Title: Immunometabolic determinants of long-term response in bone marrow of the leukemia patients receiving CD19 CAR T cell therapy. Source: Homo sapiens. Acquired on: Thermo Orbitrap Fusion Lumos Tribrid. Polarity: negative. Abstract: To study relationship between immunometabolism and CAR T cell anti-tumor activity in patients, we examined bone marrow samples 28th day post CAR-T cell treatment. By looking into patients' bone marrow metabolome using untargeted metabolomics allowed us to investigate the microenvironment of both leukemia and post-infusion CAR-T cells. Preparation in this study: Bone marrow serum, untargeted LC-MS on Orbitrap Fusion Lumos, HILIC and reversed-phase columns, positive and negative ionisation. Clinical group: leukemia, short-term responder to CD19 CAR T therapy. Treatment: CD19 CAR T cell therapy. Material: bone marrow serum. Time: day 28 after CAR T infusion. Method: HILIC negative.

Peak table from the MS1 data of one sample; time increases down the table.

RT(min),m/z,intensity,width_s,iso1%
5.51,287.9757,1.0e5,12,-
5.51,599.3769,9.6e4,5,-
5.51,211.0979,9.6e4,6,-
5.51,158.0823,9.2e4,6,-
5.51,217.1081,8.6e4,29,-
5.51,257.9838,8.6e4,3,-
5.51,257.2394,8.3e4,66,-
5.51,169.0870,8.2e4,86,-
5.51,97.0659,8.2e4,8,-
5.51,107.0251,8.2e4,4,-
5.51,288.0028,8.2e4,9,-
5.51,296.0996,8.2e4,6,-
5.51,571.3444,8.2e4,6,-
5.51,582.3416,7.9e4,2,-
5.51,120.0775,7.6e4,2,-
5.52,436.2838,1.4e6,2,-
5.52,500.2787,1.1e6,3,28
5.52,293.0491,6.4e5,6,-
5.52,540.3313,6.2e5,4,24
5.52,502.2945,2.3e5,3,-
5.52,397.2234,2.1e5,3,-
5.52,145.0506,1.3e5,19,-
5.53,540.3677,7.2e5,3,27
5.53,265.0190,5.7e5,6,6
5.53,466.2943,2.1e5,3,-
5.53,466.3306,3.0e5,3,-
5.53,213.0171,7.8e4,15,-
5.54,215.0327,4.1e5,7,-
5.54,108.0203,2.0e5,6,-
5.54,570.3419,1.7e5,7,-
5.54,217.0298,1.4e5,7,-
5.54,242.0518,1.4e5,8,-
5.55,526.2938,8.1e5,3,28
5.55,214.0218,2.1e5,5,-
5.55,380.0067,7.2e4,4,-
5.56,250.9514,4.5e5,5,-
5.56,152.0232,2.0e5,6,-
5.56,160.9355,1.9e5,16,-
5.56,134.8946,1.7e5,16,-
5.56,290.9687,7.1e4,6,-
5.57,502.2935,7.7e5,2,28
5.57,303.2330,9.9e4,2,-
5.57,312.1721,9.0e4,15,-
5.58,156.9446,9.7e4,26,-
5.59,498.2630,4.3e5,2,-
5.61,583.2571,4.0e5,3,36
5.61,474.2629,1.3e5,2,-
5.61,534.2817,1.1e5,2,-
5.62,295.1120,2.2e5,4,29
5.63,320.1140,1.4e5,6,-
5.64,438.2993,1.3e5,3,-
5.67,185.0431,5.0e5,15,-
5.67,457.2366,1.6e5,2,-
5.67,496.3049,8.1e4,5,48
5.67,476.1832,7.6e4,10,32
5.67,305.0557,7.4e4,7,-
5.67,229.0693,1.1e6,7,10
5.67,215.0731,3.8e5,7,10
5.67,435.2519,9.5e4,3,-
5.67,214.0769,9.4e4,6,-
5.68,570.3419,2.9e5,4,30
5.68,245.0932,8.0e4,3,-
5.68,391.1377,7.9e4,4,-
5.69,581.2412,4.9e5,3,36
5.69,241.0749,1.5e5,15,-
5.69,367.1399,1.0e5,3,-
5.69,213.0381,1.0e5,14,-
5.70,433.2364,2.6e5,2,-
5.70,129.0364,9.4e4,10,-
5.71,510.2535,8.4e5,2,29
5.71,103.0421,8.3e5,4,5
5.71,103.0430,7.1e5,5,6
5.71,185.9626,2.3e5,14,-
5.71,188.0177,1.8e5,14,-
5.71,409.2364,1.2e5,2,-
5.71,261.0292,1.1e5,15,-
5.71,116.0099,9.3e4,16,-
5.71,226.9785,7.4e4,17,-
5.73,146.9659,1.3e5,9,-
5.73,160.9987,1.0e5,8,-
5.74,194.9059,4.2e5,10,-
5.74,277.0053,2.5e5,11,-
5.74,232.9247,2.5e5,6,-
5.74,272.8832,2.2e5,9,-
5.74,208.9346,1.7e5,10,-
5.74,350.1084,1.6e5,4,-
5.74,427.1799,1.4e5,3,-
5.74,180.0527,1.2e5,4,-
5.74,236.9529,9.8e4,10,-
5.74,286.9119,7.6e4,9,-
5.74,260.0547,7.6e4,3,-
5.74,210.9315,7.2e4,9,-
5.75,178.0510,1.4e6,3,-
5.75,195.0524,5.3e5,6,9
5.75,497.2761,3.5e5,3,23
5.75,161.0819,1.6e5,5,-
5.75,306.0821,1.4e5,3,-
5.75,235.9536,1.1e5,9,-
5.75,118.9269,9.2e4,17,-
5.75,313.9311,8.0e4,8,-
